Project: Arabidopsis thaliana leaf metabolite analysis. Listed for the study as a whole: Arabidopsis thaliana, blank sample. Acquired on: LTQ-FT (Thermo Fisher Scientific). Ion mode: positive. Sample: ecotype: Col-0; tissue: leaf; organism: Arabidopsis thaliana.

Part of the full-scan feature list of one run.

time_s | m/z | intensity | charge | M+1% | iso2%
1772 | 512.206 | 2.3e4 | - | - | -
1773 | 811.438 | 1.1e4 | - | - | -
1774 | 236.184 | 2.5e4 | - | - | -
1778 | 378.039 | 1.7e4 | - | - | -
1781 | 341.087 | 1.6e4 | - | - | -
1781 | 609.263 | 1.3e4 | - | - | -
1781 | 309.004 | 1.0e4 | - | - | -
1790 | 799.339 | 3.1e4 | - | - | -
1790 | 249.206 | 2.4e4 | - | - | -
1791 | 1146.756 | 1.1e4 | - | - | -
1797 | 1101.642 | 9.0e3 | - | - | -
1798 | 376.031 | 7.9e3 | - | - | -
1800 | 380.032 | 4.1e4 | - | - | -
1800 | 235.182 | 3.7e4 | - | - | -
1800 | 811.920 | 2.1e4 | - | - | -
1800 | 309.004 | 9.1e3 | - | - | -
1806 | 607.264 | 9.4e3 | - | - | -
1809 | 540.612 | 2.1e4 | - | - | -
1811 | 271.188 | 1.9e4 | - | - | -
1812 | 395.191 | 3.0e4 | - | - | -
1818 | 309.004 | 1.2e4 | - | - | -
1819 | 1139.651 | 1.6e4 | - | - | -
1821 | 249.206 | 2.1e4 | - | - | -
1821 | 668.219 | 2.1e4 | - | - | -
1821 | 377.041 | 1.8e4 | - | - | -
1821 | 378.039 | 1.6e4 | - | - | -
1821 | 610.295 | 8.4e3 | - | - | -
1821 | 374.145 | 1.9e4 | - | - | -
1827 | 311.995 | 2.5e4 | - | - | -
1829 | 496.105 | 1.7e4 | - | - | -
1831 | 1049.447 | 1.2e4 | - | - | -
1832 | 924.626 | 3.6e4 | - | - | -
1832 | 611.287 | 1.2e4 | - | - | -
1832 | 924.482 | 3.9e4 | - | - | -
1832 | 540.612 | 2.1e4 | - | - | -
1833 | 1139.649 | 1.5e4 | - | - | -
1833 | 810.941 | 8.9e3 | - | - | -
1833 | 609.263 | 8.1e3 | - | - | -
1834 | 1078.227 | 4.0e4 | - | - | -
1835 | 808.671 | 3.1e4 | - | - | -
